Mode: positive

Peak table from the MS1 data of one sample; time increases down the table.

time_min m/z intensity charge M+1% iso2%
12.08 261.220 1.6e1 - - -
12.08 537.344 1.3e1 - - -
12.09 411.356 2.3e1 - - -
12.09 327.255 1.6e1 - - -
12.09 262.145 1.3e1 - - -
12.09 125.967 7.5e0 - - -
12.10 327.264 1.6e1 - - -
12.11 468.390 3.6e1 - - -
12.11 154.995 2.0e1 - - -
12.11 130.970 1.9e1 - - -
12.11 503.368 1.7e1 - - -
12.11 493.317 1.6e1 - - -
12.12 112.520 2.2e1 - - -
12.12 467.360 1.9e1 - - -
12.12 111.983 1.3e1 - - -
12.12 137.966 1.1e1 - - -
12.13 313.245 3.5e1 - - -
12.13 425.375 1.7e1 - - -
12.13 142.992 1.1e1 - - -
12.13 256.902 7.1e0 - - -
12.13 292.263 7.1e0 - - -
12.14 528.411 4.1e1 - - -
12.14 423.337 4.1e1 - - -
12.14 349.300 3.8e1 - - -
12.14 184.985 3.8e1 - - -
12.14 114.973 1.2e1 - - -
12.14 159.966 9.1e0 - - -
12.15 370.288 1.0e1 - - -
12.15 108.962 6.1e0 - - -
12.16 371.286 4.4e1 - - -
12.16 144.989 1.1e1 - - -
12.17 579.301 4.6e1 - - -
12.17 394.346 1.9e1 - - -
12.17 511.375 9.1e0 - - -
12.17 187.983 8.1e0 - - -
12.18 542.431 1.1e1 1 44 -
12.18 524.367 1.1e1 - - -
12.19 459.345 2.8e1 - - -
12.19 117.960 1.0e1 - - -
12.19 158.964 4.9e1 - - -
12.19 111.522 3.6e1 - - -
12.19 424.374 3.5e1 - - -
12.19 423.344 3.0e1 - - -
12.19 305.270 1.2e1 - - -
12.20 112.517 2.0e1 - - -
12.20 358.270 1.8e1 - - -
12.20 490.330 9.1e0 - - -
12.21 143.960 2.9e1 - - -
12.21 411.362 1.8e1 - - -
12.21 415.218 1.7e1 - - -
12.21 381.352 1.5e1 - - -
12.22 137.968 1.1e1 - - -
12.24 186.968 4.3e1 - - -
12.24 113.020 2.3e1 - - -
12.24 112.520 2.0e1 - - -
12.24 140.963 1.3e1 - - -
12.24 371.282 3.5e1 - - -
12.24 258.895 1.1e1 - - -
12.24 276.637 8.1e0 - - -
12.25 108.021 6.1e0 - - -
12.26 498.361 4.0e1 - - -
12.26 101.965 8.1e0 - - -
12.27 243.888 2.1e1 - - -
12.27 101.507 1.1e1 - - -
12.28 100.012 1.8e1 - - -
12.28 112.965 1.0e1 - - -
12.28 489.153 9.1e0 - - -
12.28 110.519 6.1e0 - - -
12.29 115.968 3.1e1 - - -
12.29 597.310 2.1e1 - - -
12.29 434.260 8.1e0 - - -
12.30 436.285 1.1e1 - - -
12.30 112.516 1.9e1 - - -
12.30 101.008 7.1e0 - - -
12.32 140.960 1.4e1 - - -
12.32 600.483 1.1e1 - - -
12.32 102.092 7.1e0 - - -
12.33 349.298 2.1e1 - - -
12.33 138.979 1.6e1 - - -
12.33 370.316 1.3e1 - - -
12.33 144.981 1.1e1 - - -
12.34 241.895 2.7e1 - - -
12.34 141.000 2.7e1 - - -
12.34 114.974 7.1e0 - - -
12.35 337.276 7.1e0 - - -
12.35 340.352 6.1e0 - - -
12.35 114.020 7.1e0 - - -
12.36 111.981 1.5e1 - - -
12.37 480.314 3.5e1 - - -
12.37 165.988 2.1e1 - - -
12.37 561.388 1.2e1 - - -
12.37 356.292 7.1e0 - - -
12.38 468.379 8.6e0 - - -
12.38 125.963 8.1e0 - - -
12.38 110.519 6.1e0 - - -
12.39 156.992 1.1e1 - - -
12.39 142.962 8.1e0 - - -
12.40 163.990 1.0e1 - - -
12.41 145.957 1.6e1 - - -
12.41 137.964 8.1e0 - - -
12.41 138.975 6.4e0 - - -
12.42 186.972 4.7e1 - - -
12.42 340.370 8.1e0 - - -
12.43 143.961 3.9e1 - - -
12.43 289.643 9.6e0 - - -
12.44 112.520 3.2e1 - - -
12.44 101.512 1.0e1 - - -
12.45 169.981 1.3e1 - - -
12.45 434.236 6.1e0 - - -
12.48 111.523 3.5e1 - - -
12.48 100.009 1.3e1 - - -
12.49 115.969 2.7e1 - - -
12.49 451.367 1.6e1 - - -
12.49 153.984 9.1e0 - - -
12.49 562.395 7.1e0 - - -
12.50 154.968 1.7e1 - - -
12.50 561.411 1.4e1 - - -
12.50 424.356 9.3e0 - - -
12.50 276.058 7.1e0 - - -
12.51 556.439 2.0e1 - - -
12.52 124.959 1.0e1 - - -
12.52 242.887 8.1e0 - - -
12.52 433.252 1.5e1 - - -
12.52 140.959 1.4e1 - - -
12.52 301.148 1.2e1 - - -
12.52 125.962 9.1e0 - - -
12.52 337.270 6.1e0 - - -
12.52 100.961 6.1e0 - - -
12.53 143.965 4.1e1 - - -
12.53 513.415 1.0e1 - - -
12.54 526.444 1.0e1 - - -
12.55 335.261 2.8e1 - - -
12.55 243.889 2.8e1 - - -
12.55 149.025 2.0e1 - - -
12.56 158.963 5.1e1 - - -
12.56 407.340 1.3e1 - - -
12.56 109.524 6.1e0 - - -
12.57 556.460 2.3e1 - - -
12.57 101.509 8.1e0 - - -
12.58 165.986 2.3e1 - - -
12.58 114.977 9.6e0 - - -
12.58 109.023 6.1e0 - - -
12.59 241.888 3.1e1 - - -
12.59 110.521 6.1e0 - - -
12.59 205.089 6.1e0 - - -
12.60 112.523 1.7e1 - - -
12.60 117.961 1.4e1 - - -
12.60 495.423 1.1e1 - - -
12.61 184.990 4.7e1 - - -
12.61 113.014 2.7e1 - - -
12.61 223.993 2.2e1 - - -
12.62 556.444 1.9e1 - - -
12.62 605.415 6.1e0 - - -
12.63 451.371 2.1e1 - - -
12.63 140.993 2.7e1 - - -
12.64 489.272 2.3e1 - - -
12.64 243.893 2.0e1 - - -
12.64 438.387 1.5e1 - - -
12.64 101.506 8.1e0 - - -
12.65 512.418 3.6e1 - - -
12.65 112.518 2.3e1 - - -
12.65 474.357 1.8e1 - - -
12.66 561.393 1.7e1 - - -
12.66 111.975 7.1e0 - - -
12.67 141.986 3.2e1 - - -
12.67 130.966 1.7e1 - - -
12.67 137.971 1.2e1 - - -
12.67 284.918 1.0e1 - - -
12.68 565.216 2.0e1 - - -
12.68 140.956 2.0e1 - - -
12.68 509.296 4.7e1 - - -
12.68 140.998 3.1e1 - - -
12.68 128.958 2.1e1 - - -
12.68 145.956 1.9e1 - - -
12.69 124.956 6.1e0 - - -
12.70 468.394 4.9e1 - - -
12.71 112.521 2.1e1 - - -
12.72 338.279 3.9e1 - - -
12.73 407.344 3.4e1 - - -
12.73 424.372 2.3e1 - - -
12.74 113.967 3.5e1 - - -
12.74 165.990 2.3e1 - - -
12.74 363.315 2.1e1 - - -
12.74 531.278 1.8e1 - - -
12.74 284.911 1.0e1 - - -
12.74 562.201 1.0e1 - - -
12.75 385.298 3.3e1 - - -
12.75 112.518 2.4e1 - - -
12.77 473.348 4.8e1 - - -
12.77 468.395 3.7e1 - - -
12.77 451.369 2.4e1 - - -
12.77 335.262 2.1e1 - - -
12.78 115.966 2.8e1 - - -
12.78 339.287 1.3e1 - - -
12.78 101.510 7.1e0 - - -
12.79 141.965 4.9e1 - - -
12.79 394.355 1.9e1 - - -
12.79 145.956 1.8e1 - - -
12.79 101.016 8.1e0 - - -
12.80 223.994 2.3e1 - - -
